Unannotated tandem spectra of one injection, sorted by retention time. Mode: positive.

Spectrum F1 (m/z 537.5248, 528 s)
minor at m/z 318.790 / 489.807 / 310.310 / 284.286 / 274.806 / 363.783 / 228.123 / 116.994 / 103.080 / 408.798 / 535.357 / 267.274 / 471.809 / 269.166 / 535.838 / 521.543 / 98.981.
moderate at m/z 299.306 / 283.281 / 281.292.
major at m/z 537.533 / 282.277.

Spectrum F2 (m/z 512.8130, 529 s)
moderate at m/z 230.242.
major at m/z 509.596 / 254.247 / 282.275 / 237.219 / 175.013 / 334.227 / 307.218 / 228.114 / 408.766 / 347.233 / 392.809 / 510.088 / 369.223 / 453.017 / 82.944 / 379.784 / 274.786 / 472.268 / 471.552 / 395.793 / 492.227.

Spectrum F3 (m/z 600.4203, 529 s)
moderate at m/z 429.280 / 485.336 / 231.193 / 235.165 / 233.187 / 232.998 / 371.231 / 507.306 / 249.209 / 330.303 / 291.208 / 179.026.
major at m/z 115.108 / 173.152 / 214.153 / 347.271 / 243.177 / 289.232 / 175.129 / 117.088 / 98.986 / 543.372.

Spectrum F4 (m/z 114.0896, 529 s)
minor at m/z 74.968.
major at m/z 114.090.

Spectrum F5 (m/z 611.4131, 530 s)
moderate at m/z 347.278 / 369.258 / 232.198 / 608.994 / 97.100 / 552.641 / 115.108 / 442.299 / 102.099 / 117.088 / 228.115 / 389.262 / 85.099 / 404.967 / 543.388 / 609.082 / 272.700.
major at m/z 173.151 / 272.196 / 608.947 / 550.621 / 243.188.

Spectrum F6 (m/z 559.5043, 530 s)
moderate at m/z 444.380 / 117.088.
major at m/z 190.899 / 207.138 / 228.113 / 239.240 / 343.203 / 209.191 / 351.119 / 173.077 / 551.334 / 133.086 / 374.180 / 384.740 / 441.291 / 336.327 / 557.270 / 472.365 / 419.313 / 217.972.

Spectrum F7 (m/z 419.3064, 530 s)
minor at m/z 260.151 / 150.150 / 244.970 / 401.313.
moderate at m/z 85.101 / 419.307 / 150.026 / 79.021 / 80.945 / 206.131 / 307.182 / 372.809 / 381.222 / 403.210 / 218.199 / 325.091 / 417.371.
major at m/z 149.022 / 275.165 / 127.146.

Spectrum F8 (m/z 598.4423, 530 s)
minor at m/z 485.344 / 543.390 / 427.301.
moderate at m/z 214.152 / 231.192 / 81.030 / 175.133 / 233.173 / 185.137 / 243.173 / 347.275 / 487.322 / 311.217 / 371.240 / 269.715 / 291.216 / 369.259 / 387.272 / 443.292.
major at m/z 115.110 / 173.150 / 117.090.

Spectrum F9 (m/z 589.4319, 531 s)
minor at m/z 587.546 / 234.179 / 174.144 / 118.094 / 173.115 / 213.114 / 206.149 / 204.144 / 394.402 / 419.304 / 365.286.
moderate at m/z 233.174 / 291.214 / 176.132 / 349.256 / 407.299 / 231.196 / 101.100.
major at m/z 117.089 / 173.152 / 175.130 / 115.110.

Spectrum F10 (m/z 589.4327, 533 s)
minor at m/z 118.094 / 587.550 / 115.072 / 99.079 / 156.141 / 174.155 / 167.119 / 101.080 / 166.122.
moderate at m/z 231.198 / 349.258 / 157.121 / 101.095 / 234.171 / 407.296 / 176.137.
major at m/z 117.091 / 173.152 / 115.111 / 175.132 / 233.173 / 291.215.

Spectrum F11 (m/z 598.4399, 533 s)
minor at m/z 445.320 / 81.030 / 175.133 / 487.319 / 313.196 / 174.155 / 330.743 / 311.219 / 371.239.
moderate at m/z 117.090 / 214.155 / 231.194 / 243.174 / 233.174 / 289.239 / 347.276 / 272.197 / 185.137 / 543.385 / 176.137.
major at m/z 173.153 / 115.110.

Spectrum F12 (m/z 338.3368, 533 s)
minor at m/z 184.881 / 320.954 / 182.830.
moderate at m/z 321.313 / 97.065 / 139.109 / 164.869 / 278.222 / 163.126 / 125.087 / 254.242 / 263.055 / 308.893 / 207.169 / 125.134 / 322.312 / 280.172 / 262.063 / 312.102 / 279.196.
major at m/z 338.340.

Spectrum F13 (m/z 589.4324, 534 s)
minor at m/z 99.080 / 101.094 / 587.533 / 118.093 / 289.236 / 175.108 / 174.157 / 235.188 / 309.225 / 113.066 / 234.181 / 116.112.
moderate at m/z 115.075 / 291.220 / 349.261 / 176.135 / 231.192.
major at m/z 115.110 / 175.132 / 173.153 / 233.173 / 117.091.

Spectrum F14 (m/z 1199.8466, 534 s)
minor at m/z 368.216 / 561.361 / 611.425 / 280.137 / 761.500 / 974.677 / 775.515 / 743.356 / 1183.215 / 547.357 / 949.389 / 591.834 / 457.017 / 974.106 / 813.672 / 1124.744 / 1143.752 / 1029.006 / 776.953 / 983.496 / 1193.438.
major at m/z 1199.857.

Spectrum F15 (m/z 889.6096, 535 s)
minor at m/z 690.455 / 173.157 / 206.133 / 886.675 / 227.196 / 887.010 / 806.575 / 708.519 / 229.207 / 611.442 / 763.408 / 850.243 / 269.111 / 689.440 / 725.941 / 885.620 / 588.748 / 497.372 / 845.454 / 249.218 / 429.096.
major at m/z 889.620.

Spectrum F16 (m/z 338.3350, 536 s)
moderate at m/z 191.902.
major at m/z 252.900 / 321.308 / 156.132 / 142.118 / 317.012 / 170.153 / 266.273 / 309.129 / 242.848 / 296.329 / 185.190 / 200.994 / 281.127.

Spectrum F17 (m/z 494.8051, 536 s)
major at m/z 298.336 / 318.792 / 98.985 / 318.813 / 490.808 / 126.133 / 451.789 / 471.809 / 361.801 / 227.057 / 478.295 / 493.299 / 453.772 / 457.362 / 488.817 / 469.825 / 489.805 / 323.851 / 278.869 / 286.988 / 201.191 / 465.787.

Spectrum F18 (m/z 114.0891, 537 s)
moderate at m/z 114.030.
major at m/z 114.090.

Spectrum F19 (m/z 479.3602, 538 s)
moderate at m/z 208.979.
major at m/z 98.988 / 115.074 / 143.010 / 162.903 / 154.000 / 464.033 / 147.059 / 278.814 / 128.149 / 190.912 / 323.235 / 154.984 / 477.403 / 188.921 / 225.121 / 308.815 / 80.950 / 352.140 / 419.330 / 477.291 / 233.882.

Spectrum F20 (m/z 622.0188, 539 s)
moderate at m/z 620.431 / 483.349 / 240.227 / 199.173 / 338.999 / 596.988 / 365.127 / 586.064 / 249.893 / 286.955 / 254.919 / 291.211 / 518.029 / 618.953.
major at m/z 173.152 / 117.086 / 619.438 / 332.986 / 481.375 / 228.118 / 319.054 / 115.079.

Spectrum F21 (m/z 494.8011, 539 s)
moderate at m/z 358.124 / 218.890 / 255.254 / 310.112 / 328.281 / 212.049 / 381.814 / 225.123 / 286.077 / 110.103 / 453.742 / 406.800 / 363.787 / 311.033 / 243.287 / 489.883.
major at m/z 98.984 / 489.811 / 487.806 / 460.406 / 318.788 / 364.792.

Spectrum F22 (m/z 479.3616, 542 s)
moderate at m/z 286.183 / 424.339 / 98.981 / 454.953 / 282.938.
major at m/z 95.086 / 351.260 / 138.010 / 289.277 / 191.902 / 106.025 / 225.126 / 384.319 / 477.002 / 206.131 / 234.922 / 264.098 / 438.912.

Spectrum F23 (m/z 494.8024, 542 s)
moderate at m/z 318.792 / 280.069 / 471.791 / 475.387 / 490.819 / 426.787 / 245.794 / 319.778 / 209.072 / 228.123 / 244.104 / 291.085 / 246.802 / 270.316 / 274.798 / 467.843 / 244.790 / 361.794 / 223.061 / 471.719 / 340.826.
major at m/z 489.800.

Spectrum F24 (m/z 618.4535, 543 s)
minor at m/z 451.820 / 292.210 / 215.166 / 119.099 / 234.177 / 465.352.
moderate at m/z 231.193 / 116.116 / 174.155 / 349.257 / 523.387 / 407.299 / 101.093 / 115.075 / 159.136 / 176.135.
major at m/z 115.112 / 117.090 / 233.174 / 173.153 / 175.130 / 291.216.

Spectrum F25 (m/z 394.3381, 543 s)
minor at m/z 225.084 / 334.878 / 140.062 / 272.088 / 239.198 / 326.939 / 252.171 / 315.193 / 373.804 / 349.300 / 376.212 / 211.072.
moderate at m/z 228.120 / 322.241.
major at m/z 394.342.

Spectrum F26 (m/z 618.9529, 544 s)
minor at m/z 349.250 / 118.095 / 174.162 / 541.389 / 407.291 / 289.242 / 350.271 / 465.342 / 350.249 / 158.115 / 292.229 / 483.339.
moderate at m/z 291.214 / 231.191 / 116.113 / 115.072 / 176.136.
major at m/z 173.151 / 115.109 / 175.131 / 117.091 / 233.172.

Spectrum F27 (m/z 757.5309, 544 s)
moderate at m/z 443.261 / 227.202 / 558.384 / 665.434 / 309.816 / 535.357 / 754.598 / 719.023 / 530.331.
major at m/z 184.073 / 640.441 / 228.117 / 589.901 / 755.492 / 670.937 / 323.062 / 428.292 / 189.006 / 588.157 / 306.098 / 756.024 / 640.937.

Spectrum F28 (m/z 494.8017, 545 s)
moderate at m/z 270.242 / 248.814 / 318.796 / 213.107 / 467.859 / 224.898 / 273.793 / 157.123 / 274.820 / 201.867 / 447.340 / 453.797 / 466.765 / 408.785 / 451.803 / 454.793 / 449.244 / 492.999 / 270.303 / 475.384 / 437.243.
major at m/z 471.791.

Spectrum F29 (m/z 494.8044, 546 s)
moderate at m/z 316.802 / 289.782 / 296.254 / 489.801 / 415.338.
major at m/z 98.983 / 318.793 / 471.805 / 181.188 / 235.202 / 467.840 / 228.125 / 492.387 / 248.898 / 291.801 / 325.127 / 475.377 / 322.248 / 381.798 / 201.806 / 260.895 / 455.268.

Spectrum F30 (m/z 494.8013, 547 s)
moderate at m/z 98.985 / 426.802 / 318.788 / 471.802 / 284.817 / 270.315 / 125.078 / 363.796 / 291.803 / 408.789 / 124.081 / 216.155 / 280.867 / 319.796 / 487.844 / 226.107 / 476.403 / 316.772.
major at m/z 489.803 / 475.401 / 267.272 / 106.024.

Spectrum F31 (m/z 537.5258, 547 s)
moderate at m/z 318.793 / 381.804 / 453.781 / 471.806 / 299.303 / 363.787 / 283.282 / 309.105 / 281.302 / 408.791 / 490.805 / 300.279 / 535.830 / 223.065 / 292.808 / 221.008 / 289.782 / 494.808 / 282.231.
major at m/z 282.280 / 489.799 / 537.529.

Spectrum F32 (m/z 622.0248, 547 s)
moderate at m/z 115.112 / 117.091 / 233.174 / 228.117 / 289.214 / 127.075 / 619.930 / 193.138 / 466.331 / 287.963 / 101.095 / 115.070 / 169.191 / 269.934 / 458.982 / 475.981 / 619.446 / 173.096 / 501.233.
major at m/z 622.025 / 173.149 / 175.135.

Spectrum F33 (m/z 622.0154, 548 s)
moderate at m/z 118.095 / 174.156 / 619.435 / 353.037 / 558.013 / 229.921 / 180.877 / 407.299 / 175.129 / 234.173 / 147.102 / 291.220 / 206.961 / 582.976 / 269.931 / 176.132 / 405.340.
major at m/z 622.023 / 415.987 / 115.107 / 540.011 / 393.965.

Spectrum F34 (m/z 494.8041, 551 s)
major at m/z 172.863 / 242.289 / 291.040 / 190.892 / 406.798 / 489.814 / 363.781 / 454.786 / 174.874 / 475.461 / 397.811 / 228.114 / 262.852 / 316.799 / 318.789 / 218.857 / 417.307 / 229.122 / 183.167 / 432.240 / 471.815 / 274.796.

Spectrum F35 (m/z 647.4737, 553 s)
minor at m/z 547.246 / 174.155 / 342.214 / 645.514 / 367.270 / 158.117 / 447.318.
moderate at m/z 231.195 / 291.215 / 349.254 / 407.299 / 232.188 / 159.139 / 190.897 / 84.086 / 644.586 / 159.119.
major at m/z 175.132 / 117.088 / 115.109 / 233.175 / 173.150.

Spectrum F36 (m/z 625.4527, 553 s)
moderate at m/z 229.917.
major at m/z 579.352 / 265.117 / 323.124 / 235.140 / 237.057 / 543.352 / 622.053 / 623.043 / 299.121 / 560.009 / 318.319 / 225.924 / 121.963 / 296.789 / 282.264 / 314.936.

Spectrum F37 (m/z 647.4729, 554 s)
minor at m/z 368.271 / 630.519 / 292.213 / 80.977 / 645.537 / 465.335 / 292.197 / 234.173 / 232.180 / 83.084 / 483.348.
moderate at m/z 291.221 / 231.191 / 116.116 / 645.490 / 118.093 / 176.137.
major at m/z 115.111 / 117.089 / 173.153 / 175.131 / 233.174.

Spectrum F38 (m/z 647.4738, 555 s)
minor at m/z 101.099 / 232.198 / 99.079 / 367.270 / 289.241 / 234.188 / 465.341 / 479.321 / 116.119.
moderate at m/z 115.072 / 231.197 / 645.462 / 349.261 / 291.213 / 176.135 / 407.302 / 231.155.
major at m/z 173.152 / 175.132 / 117.090 / 115.112 / 233.174.

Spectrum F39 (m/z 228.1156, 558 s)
minor at m/z 112.124 / 129.967 / 188.977 / 163.955 / 118.970.
moderate at m/z 135.123.
major at m/z 228.119.

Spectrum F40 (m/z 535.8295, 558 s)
moderate at m/z 361.785 / 487.804 / 490.817 / 318.791 / 379.797 / 274.802 / 469.806 / 316.800 / 334.809 / 216.792 / 280.807 / 326.841 / 380.810 / 471.807 / 489.079 / 172.860 / 320.007.
major at m/z 363.792 / 282.275 / 408.785 / 489.800 / 299.299.

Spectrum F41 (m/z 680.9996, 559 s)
moderate at m/z 173.161 / 663.477 / 407.988 / 327.209 / 322.984 / 390.255 / 374.307 / 294.762 / 678.762 / 387.241 / 228.117 / 617.463 / 289.211 / 452.515 / 678.516 / 427.981.
major at m/z 677.772 / 678.457 / 115.112 / 101.096 / 680.995 / 117.092.

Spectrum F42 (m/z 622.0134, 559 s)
major at m/z 618.414 / 555.395 / 339.330 / 587.266 / 203.018 / 327.132 / 185.977 / 476.007 / 248.908 / 282.267 / 229.911 / 477.985 / 101.095 / 228.121 / 320.331 / 619.423 / 476.995 / 311.288 / 429.016 / 270.239 / 309.268 / 264.267.

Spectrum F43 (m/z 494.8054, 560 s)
moderate at m/z 218.868 / 289.814 / 127.143 / 246.805 / 318.797 / 474.267 / 379.791 / 385.835 / 426.792 / 201.868 / 248.805 / 325.196 / 473.957 / 489.873 / 299.348 / 272.800 / 309.818.
major at m/z 489.811 / 228.116 / 453.776 / 408.784 / 471.792.

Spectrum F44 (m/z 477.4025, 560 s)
minor at m/z 338.339 / 351.271 / 423.343 / 436.200 / 475.393.
moderate at m/z 477.400 / 440.214 / 100.987 / 254.988 / 475.464 / 206.889 / 475.422 / 352.251 / 455.969 / 475.337 / 181.154.
major at m/z 98.983.

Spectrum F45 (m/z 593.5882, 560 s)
minor at m/z 282.256 / 362.743 / 276.095 / 555.805 / 551.008 / 573.463 / 224.232 / 578.559 / 535.334 / 337.359.
moderate at m/z 327.336 / 309.328 / 591.499 / 311.310 / 282.286 / 550.086 / 228.121 / 355.362 / 391.073 / 314.238.
major at m/z 310.309 / 593.595.

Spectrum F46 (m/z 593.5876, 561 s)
minor at m/z 554.000 / 490.948 / 578.580 / 355.362 / 591.096 / 503.701 / 215.046 / 338.334 / 260.973 / 265.217 / 367.135 / 576.565 / 421.751.
moderate at m/z 327.337 / 309.320 / 590.741 / 311.317 / 591.498 / 97.080 / 283.183.
major at m/z 310.311 / 593.593.

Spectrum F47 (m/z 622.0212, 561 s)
minor at m/z 230.127 / 426.236 / 200.096 / 311.140 / 287.943 / 583.463 / 432.994 / 535.984 / 620.430 / 389.830 / 268.933 / 619.323 / 549.143 / 478.335 / 186.946 / 228.051 / 249.927 / 331.950.
moderate at m/z 228.107 / 476.000 / 399.144.
major at m/z 622.026.

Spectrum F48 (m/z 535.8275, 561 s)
moderate at m/z 299.302 / 472.790 / 262.858 / 408.781 / 379.815 / 274.799 / 379.789 / 316.796 / 363.785 / 490.812 / 426.803 / 273.792 / 281.290 / 400.814 / 421.233 / 351.270 / 320.021.
major at m/z 489.804 / 471.798 / 282.277 / 318.796 / 98.983.

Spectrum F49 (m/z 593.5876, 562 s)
minor at m/z 264.243 / 177.113 / 307.209 / 337.129 / 535.332 / 310.176 / 107.069 / 133.081 / 522.248 / 282.271 / 591.360 / 267.005 / 355.066 / 576.522 / 312.312 / 327.367 / 229.124.
moderate at m/z 311.307 / 327.336 / 309.321 / 328.341.
major at m/z 310.307.

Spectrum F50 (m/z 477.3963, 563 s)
minor at m/z 195.956 / 361.943 / 455.966 / 271.112 / 370.942 / 336.264 / 475.295 / 297.080 / 253.216 / 314.921 / 396.080 / 352.909 / 432.813.
moderate at m/z 475.400 / 190.901 / 83.018.
major at m/z 98.983.

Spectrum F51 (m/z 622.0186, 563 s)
moderate at m/z 326.109 / 303.011.
major at m/z 540.005 / 190.903 / 435.189 / 225.898 / 244.918 / 287.123 / 396.974 / 332.155 / 604.594 / 563.449 / 181.052 / 377.201 / 602.575 / 246.915 / 269.940 / 331.945 / 312.719 / 541.414 / 557.866 / 417.141.

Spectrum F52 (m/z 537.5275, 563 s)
moderate at m/z 453.791 / 363.786 / 281.293 / 426.796 / 490.800 / 283.285 / 408.785 / 273.790 / 491.804 / 318.791 / 537.520 / 275.804 / 365.790 / 274.806 / 512.826 / 381.799 / 451.825 / 257.106 / 445.859.
major at m/z 282.278 / 471.793 / 489.812.

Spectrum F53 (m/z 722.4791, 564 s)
minor at m/z 664.571 / 251.044 / 552.338 / 130.157 / 690.679.
moderate at m/z 664.453 / 383.134 / 551.330 / 496.264 / 327.074 / 440.196 / 608.396 / 497.266 / 720.023 / 253.249 / 531.211 / 720.516.
major at m/z 663.451 / 439.204 / 495.262 / 685.439 / 607.393.

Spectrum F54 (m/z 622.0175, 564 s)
major at m/z 131.099 / 620.396 / 507.395 / 286.192 / 455.978 / 397.209 / 611.395 / 80.944 / 550.839 / 228.122 / 359.201 / 480.139 / 301.112 / 395.980 / 539.994 / 264.268 / 329.960 / 228.907 / 477.974 / 620.052 / 227.197 / 542.360.

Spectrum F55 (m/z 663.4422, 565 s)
minor at m/z 384.140 / 552.326 / 440.199 / 251.048 / 608.403 / 553.349 / 274.836 / 329.092 / 439.245 / 511.095 / 609.397 / 660.740 / 226.099 / 330.224.
moderate at m/z 551.327 / 327.079 / 607.393 / 383.140 / 439.201 / 496.270.
major at m/z 663.451 / 495.265.

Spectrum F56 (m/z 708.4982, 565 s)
minor at m/z 299.742.
moderate at m/z 439.199 / 608.388 / 551.323 / 327.076 / 664.452 / 440.215 / 706.471 / 665.455 / 384.141 / 383.138 / 496.265 / 350.266 / 363.165 / 484.988 / 272.193 / 664.511 / 705.476.
major at m/z 708.507 / 495.263 / 663.450 / 607.381.

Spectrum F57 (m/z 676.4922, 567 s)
minor at m/z 102.101 / 510.999 / 219.215 / 349.242 / 639.465 / 283.094 / 115.140 / 351.269 / 523.421.
moderate at m/z 115.074 / 663.453 / 234.179 / 523.382 / 173.115 / 158.123 / 507.403.
major at m/z 117.089 / 115.110 / 175.131 / 173.152 / 291.213 / 233.174.

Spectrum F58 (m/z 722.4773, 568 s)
minor at m/z 117.088 / 115.077.
moderate at m/z 552.326 / 440.211 / 608.411 / 115.110 / 496.272 / 383.137 / 115.132 / 279.059 / 228.126 / 515.375 / 101.094 / 116.113 / 293.857.
major at m/z 663.444 / 607.389 / 664.453 / 439.198 / 685.436 / 495.268 / 551.330.

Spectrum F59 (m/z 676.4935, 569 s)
minor at m/z 115.073 / 116.114 / 159.140 / 232.189 / 595.361 / 82.941 / 466.346 / 102.099 / 280.231.
moderate at m/z 175.132 / 115.108 / 291.217 / 174.156 / 407.304 / 231.188 / 101.093 / 465.338 / 228.113 / 292.253.
major at m/z 173.153 / 117.089 / 233.172.

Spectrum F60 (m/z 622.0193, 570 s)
major at m/z 310.968 / 212.913 / 457.036 / 603.601 / 331.939 / 212.887 / 275.926 / 596.937 / 286.061 / 579.763 / 579.334 / 478.026 / 477.721 / 619.446 / 602.598 / 290.920 / 179.956 / 417.180 / 421.326 / 353.954 / 535.707 / 262.247.

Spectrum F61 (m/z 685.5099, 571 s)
moderate at m/z 175.133 / 231.194 / 243.176 / 233.173 / 214.156 / 369.252 / 174.157 / 311.211 / 347.279 / 301.217 / 81.030 / 99.077 / 101.096 / 427.303 / 485.347 / 659.465 / 445.309 / 617.413 / 298.739.
major at m/z 173.152 / 115.109 / 117.088.

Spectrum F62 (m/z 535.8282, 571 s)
moderate at m/z 426.802 / 408.793 / 274.801 / 471.795 / 487.812 / 283.278 / 253.275 / 363.789 / 512.823 / 415.806 / 281.290 / 316.798 / 225.220 / 415.679 / 473.810 / 290.782 / 337.806 / 98.985 / 157.080 / 469.803.
major at m/z 489.807 / 282.277.

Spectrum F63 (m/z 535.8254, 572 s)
moderate at m/z 406.800 / 424.803 / 361.792 / 363.795 / 283.284 / 273.793 / 299.308 / 274.797 / 272.804 / 408.786 / 364.782 / 381.803 / 453.794 / 337.803 / 394.910 / 336.808 / 426.794 / 512.825.
major at m/z 489.808 / 282.277 / 471.790 / 318.791.

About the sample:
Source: Homo sapiens
Acquired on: maXis
Preparation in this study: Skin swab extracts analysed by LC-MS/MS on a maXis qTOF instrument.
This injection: material: skin swab extract
Title: skin swabs
Keywords: skin swabs, lesions
Accession: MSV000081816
